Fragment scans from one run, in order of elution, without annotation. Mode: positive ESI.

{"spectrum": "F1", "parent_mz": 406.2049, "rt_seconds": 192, "mass_to_charge": [133.087,89.060,232.128,134.093,397.238,177.125,177.106,395.233,353.219,314.226,117.091,164.921,353.258,392.202], "height": [100,79,39,26,26,23,20,20,19,18,16,15,15,15]}

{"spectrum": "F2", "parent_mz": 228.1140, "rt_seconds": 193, "mass_to_charge": [119.086,162.974,133.972,174.965], "height": [100,93,88,85]}

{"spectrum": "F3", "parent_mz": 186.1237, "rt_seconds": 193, "mass_to_charge": [163.116,142.089,127.101,143.961,163.937,139.110,145.101], "height": [100,22,16,14,12,10,9]}

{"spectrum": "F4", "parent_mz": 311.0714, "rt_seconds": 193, "mass_to_charge": [218.022,170.058,127.149,219.021,93.056,257.219,247.242,99.054,220.018,133.083,276.272,270.852,265.180,291.128], "height": [100,55,28,25,19,18,15,14,14,13,12,12,12,12]}

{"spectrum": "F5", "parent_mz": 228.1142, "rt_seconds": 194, "mass_to_charge": [123.078,183.081,209.125,191.176], "height": [100,72,51,49]}

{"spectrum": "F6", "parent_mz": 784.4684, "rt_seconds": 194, "mass_to_charge": [133.090,463.212,392.220,277.127,436.839,195.100,738.062,177.111,780.367,317.179,521.318,143.117,768.478,447.275], "height": [100,71,58,57,56,55,55,54,53,48,48,48,48,43]}

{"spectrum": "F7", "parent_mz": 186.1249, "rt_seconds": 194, "mass_to_charge": [145.105,181.124,135.084,99.085], "height": [100,71,61,59]}

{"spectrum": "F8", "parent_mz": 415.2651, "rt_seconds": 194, "mass_to_charge": [133.086,89.060,413.204,415.268,317.135,206.140,265.164,228.122,234.144,380.217,147.019,219.121,191.090,399.272], "height": [100,53,33,25,22,20,20,19,19,19,18,15,15,15]}

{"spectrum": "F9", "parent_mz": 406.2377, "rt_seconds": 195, "mass_to_charge": [133.084,193.050,177.111,89.059,387.169,221.137,194.052,199.124,155.101,265.164,146.095,237.071,243.151,121.105], "height": [100,91,53,41,33,33,22,17,15,14,11,9,9,9]}

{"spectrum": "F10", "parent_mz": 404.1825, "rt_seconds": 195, "mass_to_charge": [193.049,89.059,133.086,237.073,194.052,177.114,199.119,387.172,90.063,309.188,163.093,155.100,353.228,221.139], "height": [100,69,61,37,33,33,21,20,15,13,13,12,12,12]}

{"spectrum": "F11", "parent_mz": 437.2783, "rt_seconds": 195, "mass_to_charge": [221.139,383.204,361.186,395.711,302.146,323.173,435.179,412.090,218.110,204.007,408.266,391.326,395.227,237.130], "height": [100,73,71,68,65,65,63,58,50,47,47,45,35,35]}

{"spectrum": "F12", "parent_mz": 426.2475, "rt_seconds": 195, "mass_to_charge": [133.087,89.061,417.240,177.113,417.741,144.079,265.168,254.149,418.743,131.071,221.137,276.163,134.091,424.194], "height": [100,61,60,40,25,19,17,16,16,16,16,15,15,14]}

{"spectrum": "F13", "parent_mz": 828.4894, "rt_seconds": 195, "mass_to_charge": [133.087,812.500,811.475,221.135,223.168,267.173,281.183,326.193,177.110,671.121,203.074,353.217,371.228,347.196], "height": [100,38,36,32,31,31,31,30,30,29,28,27,27,26]}

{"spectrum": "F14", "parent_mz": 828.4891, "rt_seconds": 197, "mass_to_charge": [503.229,89.060,253.121,314.111,429.232,213.114,826.316,133.086,826.763,531.808,752.232,767.140,265.163,586.935], "height": [100,96,86,84,82,80,77,75,75,75,73,73,70,67]}

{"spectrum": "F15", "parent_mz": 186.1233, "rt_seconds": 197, "mass_to_charge": [163.115,163.995,181.128,114.968,146.108,139.039,142.962,145.103,165.061], "height": [100,39,36,29,27,26,19,19,16]}

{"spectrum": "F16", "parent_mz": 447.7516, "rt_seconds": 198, "mass_to_charge": [133.086,89.059,177.112,439.254,428.262,437.270,436.770,439.758,166.086,265.164,429.284,239.153,276.156,221.137], "height": [100,61,48,47,37,25,23,19,17,16,16,15,15,14]}

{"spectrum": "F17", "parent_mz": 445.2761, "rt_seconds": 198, "mass_to_charge": [133.085,177.115,89.060,439.257,436.774,428.257,428.766,437.278,439.751,221.133,265.165,210.112,221.157,427.297], "height": [100,65,44,40,39,33,31,31,28,21,17,15,13,12]}

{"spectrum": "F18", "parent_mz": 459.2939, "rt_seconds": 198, "mass_to_charge": [133.082,117.089,89.059,397.242,442.308,437.870,305.954,392.871,443.253,177.114,131.066,295.004,206.133,353.212], "height": [100,72,69,64,62,58,56,55,54,51,48,41,39,38]}

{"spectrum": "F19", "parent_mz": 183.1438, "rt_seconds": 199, "mass_to_charge": [156.139,157.142,141.959], "height": [100,14,10]}

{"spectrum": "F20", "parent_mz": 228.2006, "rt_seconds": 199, "mass_to_charge": [183.151,206.976,86.109,184.153,209.167,156.136,149.055], "height": [100,29,24,19,12,11,5]}

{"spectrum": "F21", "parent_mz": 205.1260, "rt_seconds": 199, "mass_to_charge": [178.120,188.129], "height": [100,10]}

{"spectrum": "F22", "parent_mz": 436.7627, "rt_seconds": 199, "mass_to_charge": [221.137,133.088,177.112,207.116,130.084,159.077,121.081,287.180,179.128,233.088,91.072,89.068,186.832,243.157], "height": [100,91,68,67,58,58,50,48,43,43,41,39,38,38]}

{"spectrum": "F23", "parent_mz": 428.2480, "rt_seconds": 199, "mass_to_charge": [133.085,177.112,175.118,309.187,223.145,193.057,261.200,237.079,89.061,192.981,103.076,264.091,155.099,293.211], "height": [100,20,19,18,18,16,16,14,14,12,12,11,11,11]}

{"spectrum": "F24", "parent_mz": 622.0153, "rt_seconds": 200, "mass_to_charge": [289.954,229.924,393.977,228.917,212.923,475.998,489.210,316.954,248.971,124.036,206.967,274.937,600.900,98.981], "height": [100,90,83,73,60,55,54,51,51,49,49,49,49,45]}

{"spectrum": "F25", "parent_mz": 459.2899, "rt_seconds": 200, "mass_to_charge": [221.138,177.109,133.085,457.232,441.275,133.113,210.111,201.946,144.082,457.739,427.212,265.164,178.111,267.173], "height": [100,90,75,72,44,40,35,33,26,25,23,22,22,21]}

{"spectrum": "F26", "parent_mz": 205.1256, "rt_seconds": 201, "mass_to_charge": [102.057,186.115,76.072,102.080,170.116,188.128,178.123,158.111], "height": [100,69,65,65,45,42,36,10]}

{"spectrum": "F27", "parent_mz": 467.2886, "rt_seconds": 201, "mass_to_charge": [133.084,458.786,89.057,450.276,459.287,461.264,177.112,188.100,450.782,221.137,459.782,166.094,135.102,261.130], "height": [100,80,47,41,33,28,27,26,26,23,21,15,14,13]}

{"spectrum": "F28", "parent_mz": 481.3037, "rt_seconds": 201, "mass_to_charge": [177.117,360.796,175.099,228.126,133.088,222.968,397.237,197.129,381.157,288.205,478.162,169.017,409.214,328.208], "height": [100,93,89,80,79,78,68,67,62,61,60,58,53,52]}

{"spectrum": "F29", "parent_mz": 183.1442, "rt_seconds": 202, "mass_to_charge": [156.139,141.960,161.100,143.093,97.969,157.142,163.982,155.107,95.049,142.960,172.042,154.987,158.149,115.978], "height": [100,65,24,18,18,14,13,12,9,9,8,8,8,7]}

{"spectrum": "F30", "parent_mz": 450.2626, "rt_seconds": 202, "mass_to_charge": [133.085,177.117,89.061,448.176,221.139,386.158,90.066,134.088,193.049,251.126,316.688,131.071,329.173,188.104], "height": [100,71,52,30,28,28,27,27,27,25,24,23,23,22]}

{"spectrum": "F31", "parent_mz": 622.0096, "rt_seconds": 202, "mass_to_charge": [540.005,558.024,353.968,365.290,274.909,262.027,477.998,305.138,362.965,574.090,174.134,133.085,174.078,602.028], "height": [100,94,86,83,78,75,74,71,70,69,68,66,66,66]}

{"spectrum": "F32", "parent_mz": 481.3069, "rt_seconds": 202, "mass_to_charge": [479.747,133.085,479.250,146.101,181.049,124.085,451.772,221.143,115.083,217.080,191.081,134.091,103.042,357.993], "height": [100,86,54,38,37,36,34,31,29,29,26,26,25,25]}

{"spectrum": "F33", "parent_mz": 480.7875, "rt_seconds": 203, "mass_to_charge": [133.085,89.060,177.111,221.139,175.097,479.250,199.125,472.295,243.156,134.089,265.166,90.070,274.177,188.097], "height": [100,69,41,41,22,22,21,20,14,14,12,9,9,9]}

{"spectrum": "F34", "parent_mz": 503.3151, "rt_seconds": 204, "mass_to_charge": [131.070,243.148,317.702,489.058,309.195,368.980,89.058,495.316,177.127,228.138,324.051,494.816,178.121,274.141], "height": [100,51,49,44,43,43,42,42,39,38,37,37,36,34]}

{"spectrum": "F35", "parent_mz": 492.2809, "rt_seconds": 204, "mass_to_charge": [133.087,483.281,193.049,480.795,237.078,177.112,89.061,475.223,194.052,144.075,221.141,481.292,265.165,188.103], "height": [100,78,65,55,52,44,42,41,39,35,33,29,27,25]}

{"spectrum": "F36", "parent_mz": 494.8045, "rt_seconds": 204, "mass_to_charge": [493.301,193.049,133.083,483.281,144.074,254.150,475.212,89.059,476.218,484.284,492.306,492.783,177.111,491.798], "height": [100,75,74,45,30,29,27,27,26,26,25,23,20,16]}

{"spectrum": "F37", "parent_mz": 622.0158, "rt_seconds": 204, "mass_to_charge": [455.995,129.106,525.341,610.369,561.826,393.153,540.003,349.091,495.994,174.088,413.968,189.152,245.937,542.372], "height": [100,70,56,55,49,46,43,42,42,41,40,36,36,34]}

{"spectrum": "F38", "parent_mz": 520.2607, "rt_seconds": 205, "mass_to_charge": [520.264,516.803,462.257,273.131,194.050,492.255,103.075,442.066,378.186,390.222,193.046,157.050,390.917,133.083], "height": [100,43,38,37,36,34,31,30,29,29,28,27,27,23]}

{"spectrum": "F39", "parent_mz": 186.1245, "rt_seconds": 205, "mass_to_charge": [145.937,163.112,117.937,127.098,163.942,128.100,99.065,145.106,164.123], "height": [100,99,75,74,56,51,49,40,27]}

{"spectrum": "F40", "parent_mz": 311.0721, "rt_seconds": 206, "mass_to_charge": [156.077,156.012,218.025,108.043,245.104,157.075,124.022,141.054,93.057,158.007,219.037,267.179,154.065,158.081], "height": [100,52,27,23,22,15,6,6,5,5,5,4,4,4]}

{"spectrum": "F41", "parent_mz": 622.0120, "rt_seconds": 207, "mass_to_charge": [383.222,312.083,540.006,373.943,118.065,171.111,311.058,245.935,513.138,412.009,275.911,414.266,594.578,415.992], "height": [100,99,81,75,74,72,71,66,65,62,61,61,61,59]}

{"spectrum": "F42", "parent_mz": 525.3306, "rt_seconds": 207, "mass_to_charge": [175.095,468.499,491.267,490.948,462.249,432.755,263.145,392.854,280.066,516.833,184.074,349.022,347.817,449.811], "height": [100,85,65,59,56,50,48,48,48,46,42,41,40,40]}

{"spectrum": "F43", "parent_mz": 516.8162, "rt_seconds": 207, "mass_to_charge": [177.113,133.086,333.062,188.106,513.806,129.099,89.060,506.295,86.057,514.301,331.171,191.131,253.165,310.973], "height": [100,91,87,44,41,40,39,37,37,36,35,34,33,33]}

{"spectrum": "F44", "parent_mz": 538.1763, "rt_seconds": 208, "mass_to_charge": [333.062,228.124,535.822,536.325,527.300,89.061,193.050,527.807,334.064,133.087,536.269,177.113,164.918,117.089], "height": [100,27,27,17,15,12,11,11,10,8,6,6,5,4]}

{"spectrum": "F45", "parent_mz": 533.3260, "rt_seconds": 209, "mass_to_charge": [193.049,133.085,524.831,519.242,515.339,191.125,237.076,333.081,177.111,267.174,221.140,199.127,226.106,525.325], "height": [100,88,57,55,49,43,36,34,32,27,26,26,26,23]}

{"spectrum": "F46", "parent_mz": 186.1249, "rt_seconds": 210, "mass_to_charge": [163.113,127.092,145.105,145.932,141.093,181.973,164.108,101.969,163.150], "height": [100,64,40,24,14,13,12,11,5]}

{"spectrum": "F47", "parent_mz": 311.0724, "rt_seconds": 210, "mass_to_charge": [156.077,156.011,218.021,108.043,309.171,245.108,142.942,173.059,277.135,109.047,266.973,293.153,125.061,157.017], "height": [100,52,33,33,14,12,11,11,11,10,10,10,10,8]}

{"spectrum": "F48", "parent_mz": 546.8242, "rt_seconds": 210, "mass_to_charge": [133.085,177.112,89.058,545.285,309.193,221.139,117.090,131.068,362.731,175.094,326.226,455.335,284.207,199.125], "height": [100,89,55,17,15,13,13,11,10,10,10,9,9,8]}

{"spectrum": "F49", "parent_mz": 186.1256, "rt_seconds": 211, "mass_to_charge": [186.128,145.105,163.114,127.093,130.087,89.044,159.105,164.114,167.947,168.106], "height": [100,35,33,32,29,24,22,22,20,17]}

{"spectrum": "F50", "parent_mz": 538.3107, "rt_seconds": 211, "mass_to_charge": [133.086,177.112,89.060,265.165,199.123,243.153,538.319,519.247,219.123,221.140,520.233,283.179,166.091,193.052], "height": [100,92,54,38,31,29,29,26,23,23,19,18,14,13]}

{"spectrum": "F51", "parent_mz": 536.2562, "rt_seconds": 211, "mass_to_charge": [177.114,133.087,221.140,89.059,237.075,87.042,281.099,265.164,168.108,412.229,243.146,520.238,193.049,506.578], "height": [100,80,52,48,35,26,24,23,22,21,21,19,17,15]}

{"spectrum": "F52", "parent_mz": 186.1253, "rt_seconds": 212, "mass_to_charge": [163.115,145.103,164.111,129.094,181.137,127.095,75.023,136.960,171.065,157.136,151.110,145.991,89.042,182.123], "height": [100,49,16,13,12,12,10,10,10,9,8,7,7,6]}

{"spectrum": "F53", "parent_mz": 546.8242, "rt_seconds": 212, "mass_to_charge": [133.084,221.136,151.078,441.190,89.065,103.042,178.116,294.677,188.096,360.219,514.227,184.083,341.173,326.211], "height": [100,26,24,23,22,21,20,19,19,18,18,18,17,17]}

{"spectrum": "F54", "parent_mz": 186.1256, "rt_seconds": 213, "mass_to_charge": [163.114,145.107,181.128,84.957,151.114,93.062,161.965,145.088,89.044,158.118,140.158,143.962,169.086,127.095], "height": [100,31,15,10,9,9,9,8,8,8,7,7,7,6]}

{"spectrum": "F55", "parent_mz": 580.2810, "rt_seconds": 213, "mass_to_charge": [133.086,237.073,193.049,571.328,569.350,177.108,221.138,577.365,571.850,568.859,563.274,281.103,89.060,325.127], "height": [100,73,60,46,37,30,26,24,23,23,22,21,21,19]}

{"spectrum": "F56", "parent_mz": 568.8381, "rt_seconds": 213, "mass_to_charge": [133.087,89.059,177.112,567.295,560.346,560.838,199.120,210.120,252.164,362.224,188.100,135.087,131.062,175.096], "height": [100,96,54,47,26,24,21,21,20,18,18,18,17,16]}

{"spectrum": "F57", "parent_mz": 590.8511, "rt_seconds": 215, "mass_to_charge": [133.086,177.111,89.059,589.306,265.161,188.103,221.138,243.144,175.095,295.182,415.257,361.728,397.235,393.213], "height": [100,69,45,34,26,21,19,17,16,16,15,14,13,12]}

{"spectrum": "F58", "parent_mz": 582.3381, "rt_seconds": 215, "mass_to_charge": [133.086,89.061,221.137,177.111,563.280,582.340,265.163,177.155,331.196,579.360,441.269,146.098,371.290,147.055], "height": [100,86,64,56,29,22,21,17,15,14,14,13,13,13]}

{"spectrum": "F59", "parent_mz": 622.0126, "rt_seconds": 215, "mass_to_charge": [193.050,607.298,237.074,620.420,477.976,133.088,558.008,608.299,209.949,129.089,89.062,369.166,219.122,603.408], "height": [100,59,42,22,17,17,15,15,12,11,11,9,9,9]}

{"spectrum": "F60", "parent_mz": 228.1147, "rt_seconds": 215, "mass_to_charge": [145.937,184.126], "height": [100,68]}

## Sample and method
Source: Homo sapiens
Acquired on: maXis
Preparation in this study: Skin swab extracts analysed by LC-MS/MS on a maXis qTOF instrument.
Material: skin swab extract
Data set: skin swabs
Accession: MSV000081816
